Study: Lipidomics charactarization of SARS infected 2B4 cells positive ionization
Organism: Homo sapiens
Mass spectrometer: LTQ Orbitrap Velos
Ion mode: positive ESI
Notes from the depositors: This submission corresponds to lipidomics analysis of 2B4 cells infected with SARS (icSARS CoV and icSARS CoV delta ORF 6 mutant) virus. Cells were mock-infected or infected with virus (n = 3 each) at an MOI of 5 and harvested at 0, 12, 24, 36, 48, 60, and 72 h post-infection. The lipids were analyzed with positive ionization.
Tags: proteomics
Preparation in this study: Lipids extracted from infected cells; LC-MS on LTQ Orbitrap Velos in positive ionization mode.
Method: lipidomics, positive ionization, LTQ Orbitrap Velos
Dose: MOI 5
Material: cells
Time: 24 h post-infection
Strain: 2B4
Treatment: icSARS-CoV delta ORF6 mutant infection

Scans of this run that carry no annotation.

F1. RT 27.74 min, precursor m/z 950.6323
masses = { 765.374, 709.348, 653.315, 747.461, 821.430, 691.366, 803.517, 597.259, 859.607, 690.628, 877.651, 543.301, 932.680, 635.415, 652.653, 527.331, 599.421, 766.156 };
heights = { 100, 93, 28, 21, 14, 12, 11, 7, 7, 5, 5, 4, 4, 4, 3, 3, 3, 3 };

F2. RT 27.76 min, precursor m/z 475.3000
masses = { 363.199, 307.113, 362.196, 306.133, 251.047, 419.228, 305.130, 361.193, 419.268, 250.072, 241.211, 240.910, 288.107, 108.055, 155.938, 126.870 };
heights = { 100, 61, 57, 34, 31, 15, 11, 8, 5, 4, 3, 3, 3, 3, 3, 2 };

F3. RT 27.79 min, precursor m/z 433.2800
masses = { 433.283, 397.307, 363.206, 327.229, 377.187, 321.125, 315.229, 265.062, 351.205, 376.174, 377.259 };
heights = { 100, 44, 37, 9, 7, 6, 3, 2, 2, 1, 1 };

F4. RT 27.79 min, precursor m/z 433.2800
masses = { 377.202, 363.203, 397.310, 415.340, 376.229, 416.302, 320.997, 351.195 };
heights = { 100, 90, 48, 10, 6, 3, 2, 2 };

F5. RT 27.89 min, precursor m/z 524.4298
masses = { 270.233, 506.418, 507.402, 271.145, 281.144 };
heights = { 100, 14, 6, 4, 3 };

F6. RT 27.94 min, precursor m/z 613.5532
masses = { 269.191, 327.286, 595.392, 203.137, 557.378, 287.205, 309.299, 596.294, 381.376, 271.198, 253.272, 171.076, 199.103, 345.302, 256.188, 343.229, 185.149, 213.125 };
heights = { 100, 96, 37, 36, 29, 24, 21, 20, 19, 12, 12, 11, 11, 11, 11, 10, 9, 8 };

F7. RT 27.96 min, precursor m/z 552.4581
masses = { 552.463, 298.311, 534.452, 342.228, 195.138, 281.175, 133.086, 324.217, 316.321, 270.279, 225.112, 167.107, 109.101, 95.086, 270.243, 104.107, 184.073 };
heights = { 100, 23, 12, 7, 5, 2, 2, 2, 2, 2, 1, 1, 1, 1, 1, 1, 1 };

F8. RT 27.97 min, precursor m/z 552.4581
masses = { 535.456, 534.487, 298.298, 342.227, 270.247, 496.294, 536.074, 281.126, 316.309, 195.065 };
heights = { 100, 73, 67, 10, 5, 5, 4, 4, 3, 2 };

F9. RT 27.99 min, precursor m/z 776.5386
masses = { 577.546, 591.561, 758.632, 184.043, 578.301, 592.360, 759.574 };
heights = { 100, 96, 58, 10, 5, 4, 2 };

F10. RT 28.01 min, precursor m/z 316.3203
masses = { 316.318, 298.280, 270.230, 260.160, 287.348, 284.257, 288.254, 285.234, 255.177, 256.283, 259.258, 299.255, 174.185, 159.148, 173.111, 204.173, 272.289, 274.258 };
heights = { 100, 94, 37, 33, 23, 19, 15, 11, 11, 10, 10, 10, 9, 9, 7, 6, 6, 6 };

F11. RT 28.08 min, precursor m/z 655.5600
masses = { 371.293, 341.289, 267.210, 342.295, 203.135, 599.411, 637.580, 297.238, 215.128, 201.118, 145.043, 638.380, 315.234, 159.078, 185.081, 187.114, 171.078, 581.571 };
heights = { 100, 95, 30, 29, 28, 28, 27, 26, 22, 22, 20, 20, 19, 17, 17, 16, 16, 15 };

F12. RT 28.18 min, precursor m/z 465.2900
masses = { 465.292, 365.203, 427.318, 435.282, 447.281, 429.324, 364.212, 327.227, 210.186, 226.253, 164.926, 423.325, 186.997 };
heights = { 100, 21, 14, 3, 2, 1, 1, 1, 1, 1, 1, 1, 1 };

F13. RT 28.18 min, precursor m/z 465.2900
masses = { 365.212, 427.330, 447.384, 409.267, 364.212, 428.327, 435.310, 446.405, 429.405, 448.343, 363.159, 210.144, 255.272, 383.247, 210.968, 395.290, 227.217, 196.973 };
heights = { 100, 68, 54, 30, 20, 17, 14, 12, 11, 8, 7, 6, 4, 4, 4, 4, 4, 3 };

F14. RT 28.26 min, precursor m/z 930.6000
masses = { 912.645, 913.695, 670.598, 627.615, 717.578, 894.620, 870.758, 901.658, 839.599, 801.312, 874.674, 302.055, 716.852, 789.694, 780.322, 669.807, 602.671, 871.704 };
heights = { 100, 35, 31, 18, 15, 14, 13, 13, 12, 12, 12, 11, 11, 10, 10, 8, 8, 8 };

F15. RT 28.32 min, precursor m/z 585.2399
masses = { 568.089, 211.121, 339.971, 529.351, 566.598, 297.118, 270.237, 298.214, 528.319, 269.167, 325.235 };
heights = { 100, 25, 17, 10, 6, 5, 4, 4, 3, 2, 2 };

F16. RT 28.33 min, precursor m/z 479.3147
masses = { 423.275, 461.367, 255.198, 460.463, 443.403, 237.238, 433.415, 424.351, 409.284, 367.211 };
heights = { 100, 17, 5, 4, 4, 4, 3, 3, 2, 2 };

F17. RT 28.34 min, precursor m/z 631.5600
masses = { 342.285, 341.298, 343.278, 346.249, 345.261, 631.564, 272.207, 271.194, 613.492, 290.190, 293.263, 347.253, 289.203, 268.224, 265.217, 267.207, 556.561, 557.572 };
heights = { 100, 70, 35, 16, 11, 10, 8, 8, 5, 4, 4, 4, 4, 4, 4, 4, 4, 3 };

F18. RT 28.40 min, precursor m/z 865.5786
masses = { 680.607, 847.642, 654.590, 605.624, 848.806, 652.590, 764.513, 491.550, 653.682, 679.681, 806.670, 829.543, 767.711, 802.185, 583.496, 647.495, 578.618, 821.752 };
heights = { 100, 79, 54, 14, 13, 11, 11, 8, 8, 6, 6, 6, 5, 5, 5, 5, 5, 4 };

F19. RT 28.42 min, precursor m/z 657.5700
masses = { 372.285, 342.287, 371.275, 341.294, 657.572, 203.109, 298.233, 215.102, 204.116, 201.104, 267.218, 373.275, 316.230, 145.045, 582.561, 315.253, 297.220, 268.202 };
heights = { 100, 69, 65, 58, 37, 36, 22, 22, 22, 21, 21, 19, 19, 19, 18, 18, 17, 17 };

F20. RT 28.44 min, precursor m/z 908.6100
masses = { 890.705, 648.557, 879.739, 650.608, 891.726, 283.038, 872.757, 900.102, 626.621, 652.694, 607.636, 647.663, 617.519, 723.621, 849.600, 284.053, 286.975, 873.628 };
heights = { 100, 63, 48, 44, 40, 30, 28, 17, 15, 14, 14, 13, 11, 10, 10, 10, 9, 9 };

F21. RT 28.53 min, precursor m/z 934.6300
masses = { 749.353, 731.427, 916.728, 674.565, 693.420, 286.985, 805.542, 787.620, 282.987, 917.703, 673.542, 527.340, 652.664, 843.597, 899.666, 675.428, 583.317, 639.565 };
heights = { 100, 38, 37, 35, 35, 25, 23, 19, 14, 14, 12, 12, 12, 11, 11, 10, 7, 6 };

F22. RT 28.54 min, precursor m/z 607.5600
masses = { 266.237, 265.237, 589.490, 267.231, 268.245, 532.555, 322.257, 321.274, 248.227, 247.219, 551.428, 184.012, 533.552, 588.510, 249.232, 135.043, 550.707, 323.270 };
heights = { 100, 94, 69, 56, 37, 28, 26, 21, 20, 19, 15, 13, 12, 11, 10, 10, 9, 9 };

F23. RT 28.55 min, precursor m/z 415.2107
masses = { 119.041, 295.047, 397.297, 277.068, 126.973, 359.273, 396.405, 132.995, 288.232, 247.029, 279.073, 91.043, 270.327, 259.081, 217.098 };
heights = { 100, 26, 16, 7, 7, 6, 6, 6, 4, 3, 3, 3, 2, 2, 2 };

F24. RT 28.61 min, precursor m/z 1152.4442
masses = { 1134.678, 1147.658, 1135.529, 1133.950, 1117.531, 688.632, 910.434, 868.540, 1095.677, 1099.427, 1018.825, 1126.656, 847.563, 1081.725, 642.405, 707.596, 886.809, 929.848 };
heights = { 100, 56, 52, 50, 41, 35, 33, 33, 30, 30, 25, 23, 20, 19, 18, 17, 16, 15 };

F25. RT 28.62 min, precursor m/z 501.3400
masses = { 444.313, 445.255, 443.330, 445.984 };
heights = { 100, 76, 14, 3 };

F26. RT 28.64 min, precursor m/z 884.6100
masses = { 866.671, 624.545, 283.032, 625.577, 699.645, 866.008, 867.845, 848.666, 184.153, 849.563, 606.608, 786.770, 671.618, 605.594, 603.717, 627.698, 797.569, 673.619 };
heights = { 100, 36, 35, 25, 20, 19, 19, 18, 17, 15, 13, 12, 11, 11, 10, 10, 9, 9 };

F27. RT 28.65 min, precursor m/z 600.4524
masses = { 313.267, 314.258, 544.383, 583.437, 582.311, 543.391, 270.285, 453.293, 269.276, 263.166, 488.283, 564.674, 343.381, 203.117, 271.255, 554.434, 510.404, 439.428 };
heights = { 100, 60, 42, 37, 35, 13, 10, 7, 6, 5, 5, 4, 4, 4, 3, 3, 3, 3 };

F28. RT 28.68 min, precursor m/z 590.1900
masses = { 573.397, 572.553, 571.506, 530.487, 449.386, 534.519, 533.471, 442.352, 273.292, 265.300, 316.312, 553.433, 303.199, 270.325, 531.474, 253.255, 475.390, 251.251 };
heights = { 100, 65, 26, 21, 19, 13, 12, 11, 9, 9, 8, 7, 7, 6, 6, 6, 6, 6 };

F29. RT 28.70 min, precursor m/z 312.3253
masses = { 312.329, 294.236, 295.302, 256.136, 284.265, 276.239, 277.324, 192.218, 270.208, 242.097, 254.112, 200.021, 255.145, 280.261, 252.228, 241.054, 266.318, 220.189 };
heights = { 100, 44, 19, 11, 7, 6, 6, 5, 4, 4, 3, 3, 3, 3, 3, 3, 3, 2 };

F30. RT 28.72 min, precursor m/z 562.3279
masses = { 516.367, 328.152, 506.305, 544.421, 252.101, 311.167, 255.061, 206.105, 503.335, 224.099, 545.441, 270.286, 488.304, 329.157, 208.119, 310.180, 234.088, 422.331 };
heights = { 100, 61, 59, 51, 47, 28, 25, 25, 15, 14, 11, 10, 9, 9, 9, 8, 8, 6 };

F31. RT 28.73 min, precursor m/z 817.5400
masses = { 632.583, 799.652, 606.600, 184.029, 630.599, 631.629, 798.891, 782.643, 783.698, 800.658, 781.726, 564.255, 688.351, 676.647, 605.625, 618.670, 505.306, 633.473 };
heights = { 100, 43, 23, 22, 22, 20, 11, 10, 8, 8, 7, 6, 5, 5, 4, 4, 3, 3 };

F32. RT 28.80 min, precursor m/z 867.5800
masses = { 849.620, 656.608, 729.553, 682.605, 689.605, 655.640, 607.649, 184.126, 850.594, 831.687, 769.684, 728.635, 585.650, 859.130, 688.514, 627.704, 808.590, 385.368 };
heights = { 100, 81, 34, 34, 31, 12, 11, 11, 11, 11, 8, 8, 7, 7, 7, 6, 6, 5 };

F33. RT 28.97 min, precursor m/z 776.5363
masses = { 591.543, 758.587, 577.535, 183.985, 592.210 };
heights = { 100, 37, 23, 7, 5 };

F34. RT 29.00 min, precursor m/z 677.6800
masses = { 339.364, 340.305, 338.318, 184.019, 621.488, 321.271, 322.350, 659.488, 660.468, 341.086, 603.395, 185.010, 303.355, 617.500, 323.251 };
heights = { 100, 51, 45, 16, 8, 5, 5, 5, 4, 3, 3, 3, 3, 3, 2 };

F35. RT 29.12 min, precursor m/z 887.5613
masses = { 282.978, 627.572, 605.584, 645.582, 869.551, 603.366, 341.390 };
heights = { 100, 81, 50, 7, 3, 3, 2 };

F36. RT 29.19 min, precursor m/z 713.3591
masses = { 696.380, 579.481, 578.474, 695.673, 650.401, 657.491, 577.615, 705.047, 694.856, 298.294, 678.434, 683.475, 337.395, 375.184, 393.238, 639.387, 677.705, 184.005 };
heights = { 100, 96, 68, 26, 13, 11, 6, 6, 5, 5, 5, 5, 4, 4, 3, 3, 2, 2 };

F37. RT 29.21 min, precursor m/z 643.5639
masses = { 359.268, 643.566, 341.282, 285.183, 625.442, 191.103, 267.214, 626.398, 303.217, 587.384, 355.291, 145.041, 569.595, 323.320, 345.323, 187.094, 189.108, 159.124 };
heights = { 100, 77, 72, 42, 35, 24, 24, 24, 20, 12, 11, 10, 10, 10, 9, 8, 8, 7 };

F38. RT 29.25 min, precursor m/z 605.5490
masses = { 605.543, 265.224, 267.230, 531.534, 247.188, 321.257, 249.254, 549.544, 149.165, 135.041, 137.064, 266.142, 163.140, 165.116, 341.360, 151.082, 323.267, 177.088 };
heights = { 100, 94, 35, 18, 18, 15, 7, 7, 6, 5, 5, 4, 4, 4, 4, 4, 3, 3 };

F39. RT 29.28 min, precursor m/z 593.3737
masses = { 575.511, 537.345, 547.464, 298.257, 584.808, 519.279, 574.624, 266.187, 265.242, 459.417, 267.217, 576.557, 299.369, 536.402, 557.413, 253.231, 585.523, 309.274 };
heights = { 100, 76, 34, 34, 24, 17, 16, 15, 15, 13, 12, 11, 11, 11, 9, 7, 7, 6 };

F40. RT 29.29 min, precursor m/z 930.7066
masses = { 912.775, 670.606, 298.974, 913.793, 895.701, 286.946, 894.770, 845.763, 816.956, 706.559, 886.757, 717.313, 627.832, 591.176, 590.186, 859.892, 659.579, 815.580 };
heights = { 100, 90, 47, 39, 32, 20, 20, 19, 19, 18, 17, 16, 14, 13, 13, 13, 12, 11 };

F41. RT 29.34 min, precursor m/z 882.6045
masses = { 864.469, 622.489, 795.604, 865.492, 846.729, 623.597, 627.677, 283.071, 701.625, 823.826, 607.672, 578.092, 620.705, 626.696, 598.274, 679.692, 621.523, 544.398 };
heights = { 100, 80, 67, 33, 31, 28, 24, 21, 20, 18, 15, 15, 14, 14, 13, 13, 13, 13 };

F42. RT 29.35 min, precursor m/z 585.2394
masses = { 568.190, 211.172, 340.012, 529.343, 566.667 };
heights = { 100, 28, 19, 5, 5 };

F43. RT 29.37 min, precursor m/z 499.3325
masses = { 443.271, 499.333, 387.208, 331.146 };
heights = { 100, 93, 46, 5 };

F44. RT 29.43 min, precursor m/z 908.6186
masses = { 648.592, 890.662, 650.608, 283.047, 227.232, 891.727, 255.289, 591.569, 807.623, 652.700, 626.584, 852.557, 647.599, 364.282, 879.587, 625.435, 848.369, 873.705 };
heights = { 100, 92, 28, 25, 17, 17, 16, 15, 15, 14, 14, 13, 12, 12, 11, 11, 11, 10 };

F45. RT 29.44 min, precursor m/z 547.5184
masses = { 210.167, 530.517, 227.192, 529.558, 512.511, 531.196, 209.211 };
heights = { 100, 81, 35, 5, 4, 3, 2 };

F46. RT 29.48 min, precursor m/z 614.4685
masses = { 597.490, 596.618, 327.298, 579.423, 595.783, 269.210, 328.317, 558.376, 270.265, 513.443, 203.174, 287.214, 557.492, 605.991, 358.282, 309.298, 481.357, 357.139 };
heights = { 100, 92, 77, 40, 32, 32, 30, 30, 15, 14, 14, 13, 12, 12, 11, 11, 10, 10 };

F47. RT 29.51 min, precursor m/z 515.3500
masses = { 458.323, 459.258, 457.355, 459.966 };
heights = { 100, 61, 14, 3 };

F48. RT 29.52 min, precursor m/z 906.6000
masses = { 888.613, 889.564, 646.588, 819.654, 605.758, 847.519, 862.759, 821.604, 870.728, 300.960, 591.454, 283.103, 871.688, 624.512, 662.426, 607.630, 688.753, 788.902 };
heights = { 100, 60, 53, 36, 33, 30, 24, 24, 23, 23, 21, 21, 21, 21, 20, 19, 18, 16 };

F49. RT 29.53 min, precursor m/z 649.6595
masses = { 338.331, 312.321, 184.023, 631.446, 321.300, 593.397, 632.512 };
heights = { 100, 38, 18, 5, 4, 3, 2 };

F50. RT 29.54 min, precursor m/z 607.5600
masses = { 607.557, 266.192, 265.198, 267.202, 268.183, 551.347, 322.228, 532.531, 589.444, 248.183, 321.244, 247.187, 533.524, 249.263, 135.014, 323.250, 550.646, 151.056 };
heights = { 100, 80, 78, 44, 31, 25, 22, 20, 17, 16, 15, 14, 11, 10, 8, 7, 7, 6 };

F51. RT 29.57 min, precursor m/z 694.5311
masses = { 337.254, 182.114, 184.015, 676.452, 319.262, 638.430, 514.458, 355.281, 311.300, 309.242, 677.515, 339.919, 301.298, 532.512, 337.889, 685.599, 295.264, 185.043 };
heights = { 100, 57, 53, 29, 28, 25, 15, 13, 11, 10, 8, 7, 7, 5, 5, 4, 4, 3 };

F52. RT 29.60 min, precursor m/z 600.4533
masses = { 313.256, 314.274, 583.486, 582.516, 513.480, 544.458, 270.306, 453.345, 439.539, 316.307, 554.430, 327.125, 343.289, 383.432, 340.193, 581.672, 298.340, 360.263 };
heights = { 100, 64, 41, 33, 19, 11, 9, 7, 7, 6, 6, 6, 6, 6, 5, 5, 5, 5 };

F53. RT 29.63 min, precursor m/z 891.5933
masses = { 706.614, 631.610, 873.593, 874.618, 862.693, 507.332, 539.451, 607.470, 705.554, 790.485, 505.352, 845.719, 819.501, 855.509, 649.575, 872.941, 583.327, 630.574 };
heights = { 100, 47, 47, 13, 13, 11, 10, 8, 7, 6, 6, 6, 5, 5, 5, 5, 5, 4 };

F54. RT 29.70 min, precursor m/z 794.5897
masses = { 523.471, 776.523, 609.571, 183.979, 549.465, 521.444, 607.559, 653.552, 495.486, 777.522, 551.532, 408.283, 535.480, 608.566, 614.597, 390.260, 760.666, 537.539 };
heights = { 100, 60, 55, 50, 49, 41, 24, 22, 20, 20, 17, 17, 15, 12, 11, 11, 11, 10 };

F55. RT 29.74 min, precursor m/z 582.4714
masses = { 372.316, 298.296, 564.497, 373.305, 316.310, 565.468, 526.382, 456.408, 354.378, 311.120, 299.328, 342.379, 270.250 };
heights = { 100, 68, 67, 62, 59, 9, 8, 5, 4, 3, 3, 3, 3 };

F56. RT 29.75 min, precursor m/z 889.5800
masses = { 283.019, 284.022, 184.073, 607.554, 285.022, 587.690, 377.912, 885.717, 718.426, 206.146, 722.807, 665.452, 722.714, 121.101, 188.232, 483.209, 95.031, 519.758 };
heights = { 100, 25, 22, 16, 16, 5, 5, 5, 5, 4, 4, 4, 4, 4, 4, 4, 4, 4 };

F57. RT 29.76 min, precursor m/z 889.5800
masses = { 629.583, 282.984, 871.602, 607.707, 505.317, 628.571, 284.091, 627.689, 606.613, 605.534, 285.040, 647.612, 872.752, 604.715, 777.530, 341.319, 854.680, 704.703 };
heights = { 100, 40, 30, 18, 16, 15, 13, 11, 9, 9, 8, 7, 7, 4, 4, 4, 4, 3 };

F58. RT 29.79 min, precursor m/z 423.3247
masses = { 367.269, 405.433, 408.311, 406.443, 395.333, 339.227, 353.144, 409.091, 311.209, 365.329, 387.384, 377.337 };
heights = { 100, 40, 38, 17, 9, 4, 4, 3, 2, 2, 2, 2 };

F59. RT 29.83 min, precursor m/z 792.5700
masses = { 607.591, 606.643, 605.609, 774.619, 608.277, 184.016, 758.625, 521.485 };
heights = { 100, 20, 14, 8, 4, 4, 3, 2 };

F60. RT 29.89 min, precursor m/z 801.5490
masses = { 219.124, 784.529, 783.665, 184.019, 782.643, 728.594, 203.068, 620.440, 580.439, 621.546, 616.510, 560.373, 581.410, 219.937, 765.602, 606.581 };
heights = { 100, 29, 18, 16, 8, 7, 6, 5, 5, 4, 4, 3, 3, 3, 2, 2 };

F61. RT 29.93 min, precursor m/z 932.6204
masses = { 914.674, 287.004, 915.462, 897.778, 719.523, 255.293, 661.539, 897.151, 785.511, 904.610, 803.357, 872.758, 674.796, 765.550, 747.624, 903.852, 652.622, 876.778 };
heights = { 100, 70, 27, 18, 17, 15, 14, 13, 13, 12, 11, 11, 10, 10, 9, 8, 8, 8 };

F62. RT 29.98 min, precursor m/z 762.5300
masses = { 577.530, 744.628, 184.025, 578.206, 563.565, 184.981, 621.513 };
heights = { 100, 25, 15, 4, 4, 3, 2 };

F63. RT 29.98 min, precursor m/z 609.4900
masses = { 298.311, 299.313, 609.489, 281.140, 451.783, 139.173, 209.113, 288.166, 262.857, 116.891, 565.475 };
heights = { 100, 25, 12, 6, 6, 5, 5, 4, 4, 4, 4 };

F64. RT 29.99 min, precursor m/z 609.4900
masses = { 298.283, 299.273, 590.526, 591.515, 553.360, 337.173, 371.034, 281.141 };
heights = { 100, 31, 20, 17, 12, 5, 3, 2 };

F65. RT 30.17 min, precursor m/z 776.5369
masses = { 591.528, 758.590, 577.535, 183.994, 592.154, 742.601, 419.375 };
heights = { 100, 51, 32, 25, 5, 3, 2 };

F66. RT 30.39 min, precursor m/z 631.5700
masses = { 341.290, 347.285, 273.227, 342.287, 291.242, 267.220, 613.562, 293.256, 343.363, 557.545, 265.257, 395.334, 346.283 };
heights = { 100, 10, 8, 8, 6, 4, 4, 3, 3, 3, 3, 2, 2 };

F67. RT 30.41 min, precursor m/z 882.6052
masses = { 864.479, 622.514, 795.527, 283.053, 865.849, 184.109, 697.614, 600.629, 752.655, 683.716, 865.218, 847.629, 627.644, 623.618, 836.687, 846.711, 621.584, 781.675 };
heights = { 100, 67, 49, 17, 16, 14, 14, 14, 14, 13, 13, 12, 12, 12, 10, 10, 10, 9 };

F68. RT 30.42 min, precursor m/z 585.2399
masses = { 568.025, 211.156, 340.026, 566.481, 529.335, 298.259, 548.686, 297.239, 528.427, 269.217, 549.572, 299.328, 325.338, 279.217, 316.306 };
heights = { 100, 22, 14, 13, 11, 8, 4, 4, 4, 3, 3, 3, 3, 3, 2 };

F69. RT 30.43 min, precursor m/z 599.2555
masses = { 582.115, 313.243, 225.173, 339.954, 543.319, 580.577, 269.209, 582.831, 542.375 };
heights = { 100, 43, 35, 19, 7, 6, 3, 3, 3 };

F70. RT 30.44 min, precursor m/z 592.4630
masses = { 104.107, 298.310, 184.074, 215.933, 142.045, 295.764, 470.187, 277.712 };
heights = { 100, 27, 19, 7, 6, 6, 6, 5 };

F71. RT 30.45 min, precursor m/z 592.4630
masses = { 298.284, 574.507, 321.173, 265.184, 575.264, 536.378, 251.176, 253.220, 184.023 };
heights = { 100, 46, 19, 7, 6, 3, 2, 2, 2 };

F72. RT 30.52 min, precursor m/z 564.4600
masses = { 270.231, 508.400, 546.464, 528.349, 265.077, 547.411, 458.234, 321.142, 254.296, 423.348, 298.259, 492.409, 364.309, 271.216, 288.347, 284.172, 221.038, 332.352 };
heights = { 100, 55, 33, 32, 11, 5, 5, 5, 5, 3, 3, 3, 2, 2, 2, 2, 2, 2 };

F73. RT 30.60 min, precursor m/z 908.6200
masses = { 648.527, 890.715, 282.950, 891.659, 647.520, 650.620, 649.581, 286.995, 879.789, 873.787, 626.665, 854.886, 628.483, 723.626, 712.747, 835.716, 522.238, 821.353 };
heights = { 100, 36, 30, 19, 13, 11, 11, 11, 10, 10, 9, 8, 7, 7, 7, 6, 6, 6 };

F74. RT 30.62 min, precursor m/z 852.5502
masses = { 184.012, 653.586, 834.647, 578.533, 552.526, 667.575, 579.547, 577.562, 551.524, 553.564, 550.458, 833.641, 580.533, 835.761, 764.480, 524.478, 765.562, 816.699 };
heights = { 100, 99, 50, 41, 26, 24, 22, 20, 19, 7, 7, 7, 5, 4, 4, 4, 4, 4 };
